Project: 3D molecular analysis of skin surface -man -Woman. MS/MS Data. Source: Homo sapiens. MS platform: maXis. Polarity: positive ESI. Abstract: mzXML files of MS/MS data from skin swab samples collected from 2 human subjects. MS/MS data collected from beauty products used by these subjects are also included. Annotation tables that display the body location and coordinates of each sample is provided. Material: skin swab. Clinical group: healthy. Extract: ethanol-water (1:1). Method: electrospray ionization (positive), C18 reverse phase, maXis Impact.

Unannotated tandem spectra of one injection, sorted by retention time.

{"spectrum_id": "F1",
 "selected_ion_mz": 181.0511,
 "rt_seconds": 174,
 "mz_array": [108.021,122.068,123.042,127.076,138.035,139.078,143.034,153.057,169.072,181.051],
 "intensity_array": [10.7,10.5,11.8,11.3,10.1,11.1,10.7,10.1,14.3,100.0]}

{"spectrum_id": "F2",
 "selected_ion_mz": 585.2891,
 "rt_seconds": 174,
 "mz_array": [86.873,151.079,181.054,249.119,325.174,369.154,408.734,561.133,583.293,585.287],
 "intensity_array": [15.1,12.6,12.8,13.4,14.6,13.6,13.1,14.1,40.3,100.0]}

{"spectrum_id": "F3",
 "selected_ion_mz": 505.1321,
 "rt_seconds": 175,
 "mz_array": [149.131,191.144,209.152,247.094,265.140,350.295,485.116,495.210,503.300,505.133],
 "intensity_array": [6.1,6.5,14.2,6.3,9.5,7.3,6.9,6.3,6.2,100.0]}

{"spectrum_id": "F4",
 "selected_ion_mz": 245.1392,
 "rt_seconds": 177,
 "mz_array": [125.097,133.095,135.075,149.097,171.103,183.075,201.185,207.137,226.181,245.139],
 "intensity_array": [50.4,36.7,36.7,39.3,41.0,41.0,46.1,47.9,43.6,100.0]}

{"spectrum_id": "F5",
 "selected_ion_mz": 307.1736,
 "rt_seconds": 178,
 "mz_array": [144.077,166.093,173.075,188.102,188.118,232.126,233.153,267.198,283.084,296.183],
 "intensity_array": [100.0,79.0,52.9,79.8,55.5,86.6,48.7,51.3,49.6,80.7]}

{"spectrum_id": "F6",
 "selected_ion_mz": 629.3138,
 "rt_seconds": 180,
 "mz_array": [80.001,125.001,199.063,257.110,267.161,320.183,367.203,563.205,627.312,629.322],
 "intensity_array": [24.8,20.4,22.6,26.5,27.0,21.3,21.3,21.3,100.0,29.6]}

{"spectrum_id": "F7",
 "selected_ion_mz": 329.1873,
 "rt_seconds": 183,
 "mz_array": [133.089,166.091,188.104,210.114,232.128,295.126,318.195,318.700,327.154,329.187],
 "intensity_array": [94.8,62.2,93.2,48.2,40.2,42.2,82.5,33.9,50.2,100.0]}

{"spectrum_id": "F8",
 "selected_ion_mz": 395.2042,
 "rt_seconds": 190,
 "mz_array": [133.084,146.070,149.124,155.075,193.163,208.066,225.111,288.092,393.183,395.203],
 "intensity_array": [6.8,6.5,6.8,8.4,7.1,6.9,7.9,6.7,26.5,100.0]}

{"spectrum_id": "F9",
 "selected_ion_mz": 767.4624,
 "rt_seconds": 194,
 "mz_array": [133.085,135.096,221.138,265.167,309.184,313.002,397.244,646.369,710.157,767.455],
 "intensity_array": [37.4,20.1,31.6,31.0,36.7,21.1,23.6,20.1,21.7,100.0]}

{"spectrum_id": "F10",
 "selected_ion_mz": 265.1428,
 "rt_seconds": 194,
 "mz_array": [90.935,109.097,145.069,153.069,155.107,189.121,209.112,223.847,263.127,265.142],
 "intensity_array": [17.9,18.3,17.9,19.0,21.1,19.0,44.8,24.0,21.1,100.0]}

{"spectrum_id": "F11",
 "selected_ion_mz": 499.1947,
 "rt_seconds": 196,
 "mz_array": [132.137,186.115,299.102,318.178,431.985,459.766,460.264,461.283,481.274,499.190],
 "intensity_array": [8.0,8.6,9.4,8.7,8.1,18.0,15.5,8.6,9.3,100.0]}

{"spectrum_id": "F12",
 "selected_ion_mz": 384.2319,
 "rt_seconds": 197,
 "mz_array": [133.087,177.111,194.948,199.125,211.134,265.165,339.137,381.219,382.228,384.233],
 "intensity_array": [50.7,43.1,39.0,44.5,45.9,60.3,40.4,60.9,84.2,100.0]}

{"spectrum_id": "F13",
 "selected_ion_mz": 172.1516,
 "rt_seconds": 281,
 "mz_array": [90.109,126.863,128.099,128.115,130.007,131.998,142.131,156.118,159.824,172.152],
 "intensity_array": [14.4,18.8,12.3,15.5,14.1,17.0,19.9,11.2,28.1,100.0]}

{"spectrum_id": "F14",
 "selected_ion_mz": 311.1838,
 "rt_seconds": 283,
 "mz_array": [133.100,189.023,232.118,233.190,248.146,278.226,279.127,291.720,309.129,311.184],
 "intensity_array": [16.1,17.7,17.4,17.4,22.2,14.8,16.7,16.4,21.5,100.0]}

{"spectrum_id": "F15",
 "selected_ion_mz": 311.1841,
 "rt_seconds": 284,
 "mz_array": [147.072,177.009,221.030,249.059,251.094,272.149,289.756,293.084,309.199,311.182],
 "intensity_array": [32.0,37.3,36.0,30.0,34.7,38.0,38.0,54.7,48.0,100.0]}

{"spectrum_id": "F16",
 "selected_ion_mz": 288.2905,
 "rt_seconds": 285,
 "mz_array": [107.046,112.991,116.107,134.015,188.129,219.205,228.196,245.198,271.201,288.290],
 "intensity_array": [14.2,13.0,16.1,13.6,12.4,12.4,13.0,13.6,17.0,100.0]}

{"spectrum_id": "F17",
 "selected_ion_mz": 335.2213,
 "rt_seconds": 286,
 "mz_array": [109.099,183.005,248.105,271.093,278.230,290.159,292.118,319.222,333.203,335.218],
 "intensity_array": [8.8,9.8,9.4,8.8,8.6,9.1,8.8,8.9,12.4,100.0]}

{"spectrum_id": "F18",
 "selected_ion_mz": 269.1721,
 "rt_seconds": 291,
 "mz_array": [131.128,152.074,162.087,174.095,193.146,223.129,224.132,241.146,267.153,269.173],
 "intensity_array": [36.7,42.9,36.7,25.4,27.1,91.5,28.8,29.4,100.0,44.1]}

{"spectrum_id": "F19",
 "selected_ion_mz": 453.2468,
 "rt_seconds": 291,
 "mz_array": [133.083,155.103,233.132,235.170,277.182,327.212,349.137,434.694,451.261,453.246],
 "intensity_array": [64.3,56.9,33.1,37.7,48.3,37.1,35.1,42.4,51.7,100.0]}

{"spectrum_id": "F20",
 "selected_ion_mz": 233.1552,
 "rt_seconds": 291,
 "mz_array": [96.938,98.985,149.136,157.082,166.110,190.045,192.980,204.086,211.131,231.092],
 "intensity_array": [71.2,69.5,74.6,67.8,93.2,71.2,61.0,71.2,100.0,71.2]}

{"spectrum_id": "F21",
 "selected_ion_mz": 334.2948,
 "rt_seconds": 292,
 "mz_array": [102.059,139.005,191.037,193.088,223.109,298.278,307.151,316.284,319.198,334.298],
 "intensity_array": [16.7,18.0,17.0,18.7,14.6,16.0,13.9,52.4,17.0,100.0]}

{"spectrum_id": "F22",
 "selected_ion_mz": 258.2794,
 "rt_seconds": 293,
 "mz_array": [117.093,128.986,131.003,149.015,170.062,177.964,198.087,214.100,223.044,255.238],
 "intensity_array": [75.4,91.8,67.2,77.1,78.6,77.1,73.7,100.0,75.4,85.3]}

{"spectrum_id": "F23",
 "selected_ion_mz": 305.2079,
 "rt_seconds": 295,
 "mz_array": [165.126,169.077,175.047,197.021,215.082,267.120,272.172,273.191,303.193,305.210],
 "intensity_array": [23.8,26.8,21.4,32.2,29.2,22.6,25.0,28.0,29.2,100.0]}

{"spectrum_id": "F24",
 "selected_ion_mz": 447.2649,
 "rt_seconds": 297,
 "mz_array": [251.092,255.091,287.035,290.135,387.242,391.302,429.250,438.411,444.376,445.224],
 "intensity_array": [100.0,93.6,93.6,74.2,74.2,74.2,79.0,82.3,91.9,75.8]}

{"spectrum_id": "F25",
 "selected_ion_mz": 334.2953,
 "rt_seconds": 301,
 "mz_array": [112.938,178.173,225.159,238.136,250.131,266.113,267.120,273.806,317.281,334.294],
 "intensity_array": [10.9,11.3,11.1,15.2,13.6,11.3,13.6,11.3,12.2,100.0]}

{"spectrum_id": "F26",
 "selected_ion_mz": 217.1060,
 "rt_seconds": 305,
 "mz_array": [131.001,159.968,177.006,178.078,184.095,193.185,202.087,215.126,217.103],
 "intensity_array": [14.5,16.6,12.8,16.3,14.9,13.1,16.6,20.1,100.0]}

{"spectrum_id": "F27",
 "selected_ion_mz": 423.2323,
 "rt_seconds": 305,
 "mz_array": [124.048,140.987,178.056,240.822,315.143,339.177,399.179,421.219,421.257,423.227],
 "intensity_array": [29.9,27.8,25.3,28.3,24.7,24.7,26.3,35.1,33.0,100.0]}

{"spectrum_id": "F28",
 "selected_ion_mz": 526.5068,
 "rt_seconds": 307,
 "mz_array": [98.973,121.069,177.112,180.973,193.072,221.140,265.162,277.049,340.215,421.285],
 "intensity_array": [100.0,84.4,96.8,78.1,75.0,100.0,76.6,79.7,87.5,89.0]}

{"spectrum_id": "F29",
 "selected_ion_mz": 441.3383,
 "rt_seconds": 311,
 "mz_array": [110.873,121.100,249.147,345.247,349.148,351.275,358.183,385.270,439.219,441.335],
 "intensity_array": [48.4,51.6,50.5,60.2,57.0,49.5,47.3,47.3,62.4,100.0]}

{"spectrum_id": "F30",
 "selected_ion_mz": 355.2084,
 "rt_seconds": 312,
 "mz_array": [201.168,244.053,264.955,295.239,304.828,322.166,337.212,353.226,353.294,355.211],
 "intensity_array": [30.9,40.3,40.3,30.9,40.3,31.7,30.9,38.8,46.8,100.0]}
